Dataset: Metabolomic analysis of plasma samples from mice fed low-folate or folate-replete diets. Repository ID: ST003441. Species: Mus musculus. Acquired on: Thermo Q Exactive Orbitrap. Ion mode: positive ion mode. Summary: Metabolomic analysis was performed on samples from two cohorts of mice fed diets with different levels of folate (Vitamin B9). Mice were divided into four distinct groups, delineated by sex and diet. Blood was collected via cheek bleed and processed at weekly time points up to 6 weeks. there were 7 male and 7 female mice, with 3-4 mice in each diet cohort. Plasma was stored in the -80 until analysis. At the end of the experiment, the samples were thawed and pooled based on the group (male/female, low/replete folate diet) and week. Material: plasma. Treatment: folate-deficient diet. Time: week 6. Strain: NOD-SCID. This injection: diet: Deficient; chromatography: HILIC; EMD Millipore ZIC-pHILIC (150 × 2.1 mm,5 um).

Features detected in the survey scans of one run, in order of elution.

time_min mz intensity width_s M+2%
4.47 199.108 1.9e5 23 -
4.47 193.159 1.2e5 50 -
4.47 175.090 1.2e5 69 -
4.47 134.027 1.2e5 17 -
4.47 445.165 9.9e4 21 -
4.47 229.199 9.8e4 13 -
4.47 849.772 8.9e4 11 -
4.49 217.118 6.5e5 32 -
4.49 176.155 4.2e5 26 -
4.49 135.144 1.8e5 32 -
4.49 96.044 1.4e5 39 -
4.49 84.396 1.3e5 12 -
4.49 273.144 1.3e5 20 -
4.49 297.160 1.3e5 10 -
4.49 296.149 1.1e5 23 -
4.51 135.097 3.3e5 50 -
4.51 135.106 3.2e5 36 -
4.51 203.092 1.3e5 29 -
4.51 324.091 1.3e5 12 -
4.51 173.117 1.2e5 80 -
4.51 128.954 1.0e5 23 -
4.53 85.028 3.3e5 13 -
4.53 115.087 2.6e5 11 -
4.53 199.169 1.9e5 34 -
4.53 130.045 1.8e5 10 -
4.53 536.166 1.1e5 26 -
4.53 204.159 9.6e4 11 -
4.55 85.048 2.2e5 14 -
4.55 112.076 2.0e5 25 -
4.55 84.056 1.3e5 49 -
4.55 139.042 1.3e5 10 -
4.55 213.160 9.9e4 64 -
4.57 176.104 2.9e5 13 -
4.57 212.012 1.4e5 10 -
4.57 380.173 8.9e4 36 -
4.59 131.034 1.2e6 26 -
4.59 165.114 6.2e5 223 -
4.59 176.029 5.5e5 19 -
4.59 186.076 2.3e5 11 -
4.59 116.115 1.4e5 122 -
4.59 168.150 1.3e5 18 -
4.59 366.210 1.2e5 14 -
4.59 123.067 1.1e5 17 -
4.59 152.057 1.0e5 20 -
4.59 336.193 1.0e5 89 -
4.59 86.951 9.8e4 17 -
4.59 71.085 8.8e4 12 -
4.61 177.089 6.5e5 25 -
4.61 102.055 4.7e5 69 -
4.61 138.055 3.9e5 21 -
4.61 85.028 3.6e5 14 -
4.61 180.063 2.6e5 18 -
4.61 238.119 2.2e5 34 -
4.61 205.134 2.2e5 19 -
4.61 254.069 2.0e5 26 -
4.61 160.133 2.0e5 8 -
4.61 387.179 1.9e5 31 -
4.61 214.048 1.6e5 10 -
4.61 236.030 1.5e5 15 -
4.61 331.002 1.3e5 39 -
4.61 153.091 1.2e5 14 -
4.63 171.077 1.0e6 26 -
4.63 98.071 4.0e5 20 -
4.63 172.060 2.2e5 13 -
4.63 114.035 1.6e5 11 -
4.63 81.045 1.4e5 89 -
4.63 82.065 1.0e5 23 -
4.63 431.143 1.0e5 17 -
4.63 153.066 9.9e4 21 -
4.63 126.091 9.2e4 13 -
4.65 220.056 7.0e5 18 -
4.65 117.080 1.8e5 10 -
4.65 138.103 1.6e5 29 -
4.65 302.196 1.4e5 17 -
4.65 420.332 1.2e5 52 -
4.65 292.066 1.2e5 12 -
4.65 75.031 9.8e4 25 -
4.65 292.170 9.6e4 10 -
4.67 176.098 1.1e6 15 -
4.67 325.154 8.3e5 19 -
4.67 158.081 6.5e5 31 -
4.67 114.062 4.3e5 14 -
4.67 114.034 3.0e5 15 -
4.67 131.047 1.8e5 12 -
4.67 116.079 1.8e5 15 -
4.67 186.185 1.6e5 29 -
4.67 169.134 1.4e5 27 -
4.67 130.011 1.1e5 26 -
4.67 186.160 1.1e5 18 -
4.67 240.135 1.1e5 18 -
4.69 136.048 3.8e5 15 -
4.69 101.071 2.8e5 6 -
4.69 289.151 2.1e5 12 -
4.69 130.054 1.8e5 19 -
4.69 122.071 1.7e5 60 -
4.69 97.076 1.6e5 13 -
4.69 216.196 1.4e5 14 -
4.71 115.063 7.4e5 14 -
4.71 227.125 6.8e5 12 -
4.71 289.047 2.0e5 15 -
4.71 139.067 1.5e5 14 -
4.71 182.085 1.4e5 25 -
4.71 126.055 1.2e5 12 -
4.71 123.117 1.1e5 14 -
4.71 220.033 1.1e5 8 -
4.71 176.111 9.9e4 21 -
4.71 86.951 9.1e4 7 -
4.71 148.097 8.9e4 19 -
4.73 86.071 3.0e5 12 -
4.73 176.071 2.1e5 7 -
4.73 217.015 2.0e5 14 -
4.73 137.046 1.9e5 27 -
4.73 171.138 1.8e5 63 -
4.73 326.157 1.4e5 10 -
4.73 233.163 1.2e5 8 -
4.73 206.140 1.1e5 11 -
4.73 240.078 9.7e4 7 -
4.74 114.062 3.9e5 6 -
4.74 118.082 3.9e5 12 -
4.74 124.039 3.5e5 29 -
4.74 114.098 2.5e5 18 -
4.74 621.314 1.5e5 14 -
4.74 208.108 1.4e5 120 -
4.74 434.335 1.3e5 15 -
4.74 228.123 1.1e5 11 -
4.76 339.141 1.1e6 12 -
4.76 342.160 5.3e5 11 -
4.76 328.173 3.1e5 15 -
4.76 184.097 1.9e5 32 -
4.76 305.132 1.2e5 17 -
4.78 202.108 5.0e5 31 -
4.78 208.072 3.4e5 14 -
4.78 130.065 1.5e5 21 -
4.78 146.081 1.3e5 5 -
4.78 167.034 9.0e4 12 -
4.80 242.100 4.8e5 31 -
4.80 437.170 2.5e5 12 -
4.80 87.399 2.0e5 8 -
4.80 190.061 1.5e5 12 -
4.80 135.109 1.4e5 14 -
4.80 134.118 1.4e5 10 -
4.80 152.082 9.4e4 12 -
4.82 116.071 1.2e6 18 -
4.82 131.049 3.5e5 7 -
4.82 248.064 2.8e5 17 -
4.82 446.121 2.1e5 22 -
4.82 84.508 1.6e5 40 -
4.82 171.063 1.2e5 7 -
4.82 136.107 1.1e5 7 -
4.82 773.587 1.1e5 15 -
4.82 125.015 1.0e5 12 -
4.84 451.157 3.7e5 10 -
4.84 135.107 3.2e5 31 -
4.84 193.083 2.2e5 17 -
4.84 497.343 1.3e5 10 -
4.84 237.087 1.2e5 13 -
4.84 198.113 1.1e5 13 -
4.84 148.087 8.9e4 46 -
4.86 144.138 8.5e5 15 -
4.86 116.034 4.5e5 15 -
4.86 206.040 1.7e5 18 -
4.86 84.396 1.4e5 17 -
4.86 271.129 1.4e5 36 -
4.86 74.023 1.2e5 12 -
4.86 273.144 1.1e5 11 -
4.86 183.102 9.9e4 25 -
4.86 689.557 9.5e4 8 -
4.88 241.155 5.1e5 35 -
4.88 88.039 2.5e5 17 -
4.88 168.150 1.5e5 8 -
4.88 215.103 1.5e5 41 -
4.88 188.092 1.0e5 11 -
4.88 159.113 1.0e5 22 -
4.90 184.058 4.3e5 18 -
4.90 149.081 4.0e5 14 -
4.90 154.044 2.4e5 17 -
4.90 163.042 2.1e5 15 -
4.90 245.095 2.1e5 18 -
4.90 128.082 1.7e5 33 -
4.90 261.145 1.3e5 13 -
4.90 86.951 1.2e5 26 -
4.90 92.008 1.2e5 14 -
4.92 215.139 5.5e5 46 -
4.92 298.114 3.7e5 20 -
4.92 113.060 2.6e5 12 -
4.92 129.099 2.4e5 7 -
4.92 189.149 2.0e5 50 -
4.92 87.511 1.5e5 34 -
4.92 173.137 1.4e5 49 -
4.92 297.160 1.2e5 52 -
4.92 92.045 9.4e4 18 -
4.94 146.118 7.3e5 20 -
4.94 181.053 6.6e5 14 -
4.94 237.911 2.0e5 13 -
4.94 359.265 1.7e5 26 -
4.94 97.040 1.4e5 8 -
4.94 140.118 1.2e5 113 -
4.94 126.092 9.7e4 7 -
4.94 90.065 9.4e4 22 -
4.94 848.765 9.1e4 15 -
